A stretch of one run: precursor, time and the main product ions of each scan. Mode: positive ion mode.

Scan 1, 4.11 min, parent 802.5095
strong (>30%): 802.5126
medium (5-30%): 59.0631 761.4770 800.4960
weak (<5%): 219.1759 391.2855 392.2886 393.2911 744.4623 800.6182

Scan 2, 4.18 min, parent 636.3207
strong (>30%): 371.3151 619.2922
medium (5-30%): 259.1909 458.4211 589.2794 636.3222
weak (<5%): 241.1780 371.2266 388.3357 563.2339

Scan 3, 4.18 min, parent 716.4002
strong (>30%): 619.2922
medium (5-30%): 371.3141 589.2878 636.3184 699.3682 716.3993
weak (<5%): 119.0858 458.4272 563.2344 636.4260

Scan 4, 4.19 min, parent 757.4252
strong (>30%): 219.1745 745.4901
medium (5-30%): 728.4613 757.4265
weak (<5%): 163.1128 203.1444 672.4001

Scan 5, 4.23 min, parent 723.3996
strong (>30%): 665.3462 723.3986
medium (5-30%): 59.0629 237.1649 500.3806
weak (<5%): 279.1242 411.1761 483.3578 665.4619 665.4959

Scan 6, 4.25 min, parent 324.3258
strong (>30%): 149.0235 324.3268
medium (5-30%): 57.0356 59.0540 87.0473 115.0745 205.0196 271.2016 289.2031
weak (<5%): 279.1721

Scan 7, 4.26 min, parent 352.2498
strong (>30%): 74.0983 149.0238 324.3246
medium (5-30%): 289.1948 307.1779 307.2243 324.2065 324.2279 324.2470 352.2511

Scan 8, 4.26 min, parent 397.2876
strong (>30%): 324.3276
medium (5-30%): 59.0649 149.0242 289.2014 307.2115 324.2611 352.2401 352.3392 352.3634 397.2871

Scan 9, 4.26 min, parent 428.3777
strong (>30%): 324.3276 400.3756
medium (5-30%): 307.2001 324.2009 352.2529 352.3496 383.3702 397.2627 400.2548 400.3257

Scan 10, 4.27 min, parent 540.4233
strong (>30%): 430.3907
medium (5-30%): 174.1511 191.1075 253.1073 297.2794 324.3292 400.3810 523.3998 540.4309
weak (<5%): 165.0892

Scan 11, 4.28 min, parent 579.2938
strong (>30%): 301.1409 430.3895
medium (5-30%): 191.1062 271.1166 400.3751 523.3987 540.4287 579.2897
weak (<5%): 253.1099 297.2784

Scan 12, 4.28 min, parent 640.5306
strong (>30%): 301.1407
medium (5-30%): 430.3901 523.3993 540.4274 579.2975 579.5369
weak (<5%): 400.3816 490.3962 579.4202 579.4525

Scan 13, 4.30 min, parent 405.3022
strong (>30%): 326.3391 338.3402
medium (5-30%): 71.0858 149.0244 303.3035 309.2261 321.3160 405.3002
weak (<5%): 284.2910 338.2006

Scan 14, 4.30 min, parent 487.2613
strong (>30%): 326.3412 338.3417 487.2648
medium (5-30%): 149.0229 321.3188 326.3030 338.2215 405.2963 457.3415 457.3714

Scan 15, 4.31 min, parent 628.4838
strong (>30%): 326.3467 338.3419 487.2679 628.4804
medium (5-30%): 119.0860 177.0930 353.1910 457.3242 457.3547 611.4371

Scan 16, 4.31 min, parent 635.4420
strong (>30%): 59.0632 338.3397 635.4418
medium (5-30%): 177.0917 326.3407 487.2598 611.4172 611.4474 628.4452 628.4925

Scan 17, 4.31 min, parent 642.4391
strong (>30%): 635.4397
medium (5-30%): 326.3435 338.3416 487.2625 611.4220 628.4738 628.5198
weak (<5%): 309.2314 338.2278 628.3170

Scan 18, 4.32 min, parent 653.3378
strong (>30%): 184.0733 635.4432 647.5053 653.3359
medium (5-30%): 326.3396 338.3416 487.2538 628.4639 628.4886 647.4458

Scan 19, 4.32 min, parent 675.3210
strong (>30%): 635.4370 647.5112 653.3356 675.3195
medium (5-30%): 184.0731 326.3384 338.3412 487.2708 611.4371 647.4399

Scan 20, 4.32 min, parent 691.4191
strong (>30%): 301.1397 413.2645
medium (5-30%): 635.4404 647.4960 647.5253 653.3398 675.3210 691.4228
weak (<5%): 338.3369 487.2567

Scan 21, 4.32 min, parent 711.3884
strong (>30%): 301.1407 413.2660
medium (5-30%): 635.4411 647.5100 653.3328 675.3088 691.4144 711.3956
weak (<5%): 628.4764 691.2933

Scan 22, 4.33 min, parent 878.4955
strong (>30%): 413.2643 693.4806 878.4949
medium (5-30%): 301.1390 635.4427 647.5188 653.3476 675.3013 691.4147 711.3818

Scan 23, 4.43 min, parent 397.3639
strong (>30%): 59.0632 338.3407 367.2694 384.3353
medium (5-30%): 60.0666 173.0423 302.1453 321.3153 367.3575 384.2927

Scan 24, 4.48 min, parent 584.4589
strong (>30%): 338.3449 360.3249 444.4045
medium (5-30%): 177.0914 311.2902 321.3131 376.2959 396.2584 396.3930 444.3358

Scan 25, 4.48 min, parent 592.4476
strong (>30%): 360.3243 592.4431
medium (5-30%): 177.0917 338.3423 396.3913 444.3992 444.4207 584.4447
weak (<5%): 427.3682 584.4780

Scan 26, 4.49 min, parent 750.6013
strong (>30%): 338.3417 413.2641 675.6706
medium (5-30%): 303.3040 321.3149 750.5950
weak (<5%): 337.2677 360.3259 592.4502 675.3152

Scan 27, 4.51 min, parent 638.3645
strong (>30%): 417.1599 621.3089
medium (5-30%): 473.2224
weak (<5%): 147.0203 165.0313 301.1414 305.0341 321.0286 361.0945 377.0912

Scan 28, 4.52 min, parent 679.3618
strong (>30%): 621.3111 679.3629
medium (5-30%): 59.0634 417.1582 638.3358
weak (<5%): 301.1420 321.0300 377.0927 473.2248

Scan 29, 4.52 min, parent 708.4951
strong (>30%): 621.3079 679.3646 708.4910
medium (5-30%): 88.1137 184.0736 638.3367 690.4880
weak (<5%): 360.3251 697.4849 697.5385

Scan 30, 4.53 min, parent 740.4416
strong (>30%): 708.4137 708.4935
medium (5-30%): 621.3126 679.3603 740.4409
weak (<5%): 88.1134 184.0740 638.3394 690.4866 708.3009

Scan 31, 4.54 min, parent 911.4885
strong (>30%): 889.4955 911.4783
medium (5-30%): 505.2301 708.4130 708.4952 740.4442
weak (<5%): 385.2751 407.2542 621.3102 679.3676

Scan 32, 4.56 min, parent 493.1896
strong (>30%): 451.3742 493.1877
medium (5-30%): 102.1298 223.0523 411.3845
weak (<5%): 159.0806 241.0673 393.2951 393.3663 487.4505

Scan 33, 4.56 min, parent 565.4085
strong (>30%): 451.3743 493.1923
medium (5-30%): 223.0526 241.0627 393.2986 411.3794 413.3220 437.1255
weak (<5%): 305.0392 487.3386

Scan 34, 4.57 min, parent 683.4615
strong (>30%): 625.4114 683.4631
medium (5-30%): 59.0632 642.4363
weak (<5%): 357.2628 385.2936 487.3447 491.3373 505.3522 623.3183

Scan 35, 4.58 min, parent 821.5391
strong (>30%): 643.2913 683.4606 684.4658
medium (5-30%): 350.1703 625.4084 786.5034
weak (<5%): 219.1751 568.3379 642.4344 661.3035

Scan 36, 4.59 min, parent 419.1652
strong (>30%): 71.0880 149.0237 419.1655
medium (5-30%): 57.0732 85.1034 127.1483 275.1643 293.1738 335.1277 335.1807

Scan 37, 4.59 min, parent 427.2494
strong (>30%): 149.0233 419.1648 419.3183 427.2469
medium (5-30%): 167.0376 229.0013 275.1652 293.1754 335.1287 335.1743

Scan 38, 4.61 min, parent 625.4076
strong (>30%): 453.1234 509.1859 621.3117
medium (5-30%): 223.0529 271.2067 279.1158 335.1748 397.0603 433.1523 565.2504

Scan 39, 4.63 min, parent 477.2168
strong (>30%): 279.1124 335.1766 361.0964 417.1627
medium (5-30%): 147.1197 159.0807 215.1485 223.0525 271.2163 305.0304

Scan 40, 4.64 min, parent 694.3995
strong (>30%): 579.5264 694.3948
medium (5-30%): 74.0985 279.1140 335.1761 361.1015 361.1914 417.1555 473.3173
weak (<5%): 417.2516

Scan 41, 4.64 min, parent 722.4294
strong (>30%): 621.3081 722.4218
medium (5-30%): 102.1289 509.1838 694.3969
weak (<5%): 335.1766 433.1530 453.1214 565.2446 579.5288

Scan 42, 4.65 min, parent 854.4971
strong (>30%): 621.3092 722.4216
medium (5-30%): 509.1827 565.2444 669.4797 854.4936
weak (<5%): 223.0524 335.1765 433.1530 453.1186

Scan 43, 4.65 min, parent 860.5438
strong (>30%): 621.3069 669.4839 722.4194 854.4979
medium (5-30%): 361.2719 385.2726 509.1875 825.5056 860.5329
weak (<5%): 565.2448

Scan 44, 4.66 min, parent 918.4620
strong (>30%): 503.1849 621.3027 722.4228 918.4547
medium (5-30%): 385.2733 622.3096 623.3165 669.4829 831.4281 854.4935

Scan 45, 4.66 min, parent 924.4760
strong (>30%): 503.1826 918.4558 924.4697
medium (5-30%): 621.3091 622.3099 623.3157 669.4859 722.4224 831.4254 837.4391

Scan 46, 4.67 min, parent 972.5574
strong (>30%): 503.1833 918.4606 924.4700
medium (5-30%): 621.3048 622.3146 623.3139 647.4966 695.5010 831.4213 837.4424

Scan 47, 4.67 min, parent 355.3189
strong (>30%): 337.3162 338.3398
medium (5-30%): 55.0587 57.0719 71.0870 95.0835 121.1005 123.1153 303.3179 355.3205

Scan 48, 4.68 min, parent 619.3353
strong (>30%): 509.1840
medium (5-30%): 223.0523 397.0605 453.1243
weak (<5%): 159.0814 175.0146 241.0643 279.1135 297.1241 338.3440

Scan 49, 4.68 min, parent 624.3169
strong (>30%): 624.3160
medium (5-30%): 223.0513 453.1186 509.1837 511.1845 512.1934 567.2504 568.2551
weak (<5%): 455.1253 456.1309

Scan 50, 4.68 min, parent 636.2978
strong (>30%): 624.3185
medium (5-30%): 509.1825 511.1912 512.1910 568.2564
weak (<5%): 223.0524 453.1252 455.1317 456.1346 567.2551

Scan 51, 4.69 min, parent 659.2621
strong (>30%): 512.1930 624.3187
medium (5-30%): 455.1305 456.1300 511.1919 567.2574 568.2563 641.3450 659.2660
weak (<5%): 510.1894

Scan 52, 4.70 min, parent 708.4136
strong (>30%): 708.4125
medium (5-30%): 88.1137 679.3622 695.5018
weak (<5%): 580.5355 621.3094 691.3562 695.3947 706.1571

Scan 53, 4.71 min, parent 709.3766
strong (>30%): 88.1139
medium (5-30%): 89.1169 621.3064 695.5046 707.1505
weak (<5%): 89.0726 679.3690

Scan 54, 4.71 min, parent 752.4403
strong (>30%): 709.4171
medium (5-30%): 132.1388 708.4106 752.4354
weak (<5%): 621.3149 709.3497

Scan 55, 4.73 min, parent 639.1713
strong (>30%): 510.1887 566.2504 622.3129
medium (5-30%): 335.1783 336.1820 453.1230 454.1269 509.1849 565.2481 621.3110

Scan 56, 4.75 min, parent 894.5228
strong (>30%): 510.1888 622.3110 695.5019 894.5287
medium (5-30%): 223.0539 279.1162 453.1245 454.1280 509.1859 566.2538

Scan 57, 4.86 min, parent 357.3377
strong (>30%): 339.3297
medium (5-30%): 267.2686 339.1709 339.1922 339.3535 340.3276
weak (<5%): 137.1326 149.1303 339.2183 340.3666

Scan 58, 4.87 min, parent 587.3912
strong (>30%): 458.4190 587.3909
medium (5-30%): 325.3095 441.2943 566.4192
weak (<5%): 414.3290 419.3174 432.3287 548.4111 583.4326

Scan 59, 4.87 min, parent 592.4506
strong (>30%): 587.3946 592.4507
medium (5-30%): 458.4192
weak (<5%): 325.3092 414.3318 419.3164 441.3006 534.3536 583.4677 590.5573

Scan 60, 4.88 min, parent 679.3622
strong (>30%): 679.3620
medium (5-30%): 59.0637 592.4518
weak (<5%): 458.4218 587.3914 677.1976

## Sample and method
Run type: pooled QC
Method: QTOF positive mode
Dataset: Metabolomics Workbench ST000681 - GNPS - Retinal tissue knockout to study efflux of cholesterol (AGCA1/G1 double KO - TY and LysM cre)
